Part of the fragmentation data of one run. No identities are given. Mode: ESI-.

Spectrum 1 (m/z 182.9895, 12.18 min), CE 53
Peak m/z  INTENSITY
68.9958  999
112.9871  248

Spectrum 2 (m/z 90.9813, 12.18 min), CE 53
Peak m/z  INTENSITY
66.1152  999
84.8458  890
69.2163  866
63.6820  816

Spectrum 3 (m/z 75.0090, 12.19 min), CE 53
Peak m/z  INTENSITY
75.0090  999
70.9814  87
52.1270  78

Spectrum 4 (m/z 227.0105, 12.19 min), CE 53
Peak m/z  INTENSITY
74.0241  999
159.0238  626
91.9907  409
197.7020  164
84.3344  162
99.7817  146
54.7012  121

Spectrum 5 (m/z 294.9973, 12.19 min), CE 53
Peak m/z  INTENSITY
74.0241  999
159.0245  511
91.9917  150
75.0131  145
170.0342  113
68.9310  93
74.8863  91
57.0047  85

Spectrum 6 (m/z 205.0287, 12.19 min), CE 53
Peak m/z  INTENSITY
137.0419  999
92.0482  815
127.9480  325
177.9411  284
74.0240  270
67.9052  250

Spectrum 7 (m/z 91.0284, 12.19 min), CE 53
Peak m/z  INTENSITY
83.6151  999
60.5062  793
62.2471  756

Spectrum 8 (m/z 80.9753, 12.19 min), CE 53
Peak m/z  INTENSITY
54.5326  999
54.7299  827

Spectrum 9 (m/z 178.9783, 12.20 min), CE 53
Peak m/z  INTENSITY
84.9914  999
91.9899  232
78.1101  195
111.9060  178

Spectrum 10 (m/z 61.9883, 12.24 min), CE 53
Peak m/z  INTENSITY
61.9883  999

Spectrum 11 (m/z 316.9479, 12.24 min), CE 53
Peak m/z  INTENSITY
112.9871  999
120.7629  358
142.8692  344
310.8694  322
232.5697  315
68.2212  315
85.4617  300
82.1344  298
69.4718  272
59.2004  271
70.4711  262

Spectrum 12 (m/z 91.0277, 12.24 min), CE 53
Peak m/z  INTENSITY
68.8693  999
62.5074  983
62.9764  943
57.8144  936
82.6817  888
59.1221  841
58.6975  833
51.6200  819

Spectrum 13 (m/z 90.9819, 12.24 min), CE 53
Peak m/z  INTENSITY
66.4220  999
66.9877  967
59.3080  877
52.1633  838
62.5068  830
51.1958  770
50.9087  709

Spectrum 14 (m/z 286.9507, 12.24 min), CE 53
Peak m/z  INTENSITY
68.9957  999
91.9888  946
214.9144  927
154.9493  740
91.9946  713
265.1326  462
78.8926  426
244.9057  397

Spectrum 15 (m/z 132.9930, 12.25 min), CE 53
Peak m/z  INTENSITY
68.9958  999
61.9149  124
76.9442  117

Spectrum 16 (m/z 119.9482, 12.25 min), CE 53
Peak m/z  INTENSITY
61.9884  999
91.9930  331
91.9877  203
96.9688  117

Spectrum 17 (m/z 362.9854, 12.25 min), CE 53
Peak m/z  INTENSITY
74.0241  999
159.0242  758
91.9899  227
162.0819  181
54.9008  178
59.9353  159
60.9524  150

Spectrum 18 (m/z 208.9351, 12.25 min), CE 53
Peak m/z  INTENSITY
91.9897  999
68.9957  741
114.3976  693
72.5119  563
59.3478  532
67.6844  528
56.6418  517
51.0326  508
62.6680  502

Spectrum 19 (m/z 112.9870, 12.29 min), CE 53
Peak m/z  INTENSITY
68.9959  999
112.9871  39

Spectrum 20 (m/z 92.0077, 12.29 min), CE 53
Peak m/z  INTENSITY
81.6084  999

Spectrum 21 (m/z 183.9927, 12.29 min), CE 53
Peak m/z  INTENSITY
68.9959  999
69.9993  426
113.9904  148
89.0587  62
84.0557  60
164.2048  59
76.9411  53

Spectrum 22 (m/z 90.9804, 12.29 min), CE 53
Peak m/z  INTENSITY
63.7641  999
61.7635  964
53.5483  801

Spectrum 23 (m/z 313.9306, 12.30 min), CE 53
Peak m/z  INTENSITY
61.9884  999
91.9929  195
72.8207  109
119.4327  104
308.5528  97
76.0225  94
55.2243  94
121.8289  90

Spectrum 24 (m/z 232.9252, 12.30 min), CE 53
Peak m/z  INTENSITY
214.9147  999
154.9484  101
232.9251  98
73.9131  53

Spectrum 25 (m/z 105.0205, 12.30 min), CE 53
Peak m/z  INTENSITY
59.0139  999
74.4492  168
84.8199  154
91.3451  144
90.5777  140
62.4456  127

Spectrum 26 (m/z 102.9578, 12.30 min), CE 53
Peak m/z  INTENSITY
91.9906  999
78.0093  964
68.7660  935
61.9885  907
96.3839  902
63.7781  800

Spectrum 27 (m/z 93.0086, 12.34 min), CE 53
Peak m/z  INTENSITY
93.0102  999
65.0146  784
65.9987  553

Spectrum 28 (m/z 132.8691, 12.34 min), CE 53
Peak m/z  INTENSITY
132.8692  999
68.9958  288
56.0464  40
76.0820  40
60.0422  33

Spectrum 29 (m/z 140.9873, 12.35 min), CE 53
Peak m/z  INTENSITY
133.9019  999
68.9960  999
55.1165  913
58.7983  706
80.1721  702
51.5269  683
106.0432  680

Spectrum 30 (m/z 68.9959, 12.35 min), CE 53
Peak m/z  INTENSITY
60.8681  999

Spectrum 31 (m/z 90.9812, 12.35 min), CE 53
Peak m/z  INTENSITY
65.3991  999
81.6103  906
64.8842  904
51.5878  813
77.9888  724

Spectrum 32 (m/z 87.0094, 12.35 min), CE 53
Peak m/z  INTENSITY
62.3652  999
73.1255  928
77.6086  882
51.8037  834
60.3181  813
54.8036  777

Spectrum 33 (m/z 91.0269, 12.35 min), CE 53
Peak m/z  INTENSITY
54.1210  999
82.9770  944
58.9921  928
53.4101  891
65.6678  850
53.8478  836
56.4200  834

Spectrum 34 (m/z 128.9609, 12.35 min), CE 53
Peak m/z  INTENSITY
84.9438  999
88.8231  220
105.8093  219
53.1963  214
95.5181  195
93.5881  194
56.9622  192
50.8587  162

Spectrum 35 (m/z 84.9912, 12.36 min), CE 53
Peak m/z  INTENSITY
84.9916  999
57.4101  257

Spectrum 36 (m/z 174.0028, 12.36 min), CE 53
Peak m/z  INTENSITY
61.9883  999
155.9486  505
91.9908  197
61.0095  108
76.9698  102

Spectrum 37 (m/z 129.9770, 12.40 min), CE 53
Peak m/z  INTENSITY
61.9883  999

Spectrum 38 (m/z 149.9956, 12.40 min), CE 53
Peak m/z  INTENSITY
149.9962  999
91.9927  954
106.0059  751
113.0749  436

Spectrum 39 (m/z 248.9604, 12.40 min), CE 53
Peak m/z  INTENSITY
112.9874  999
91.9899  929
240.2876  449
198.0308  429
139.1606  427
102.9825  369
85.0712  366

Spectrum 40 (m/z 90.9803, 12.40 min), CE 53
Peak m/z  INTENSITY
74.9269  999
71.0452  975
63.8506  960
79.2585  956
68.1558  869
70.3584  867

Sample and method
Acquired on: Thermo Q Exactive Orbitrap
Run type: blank
Project: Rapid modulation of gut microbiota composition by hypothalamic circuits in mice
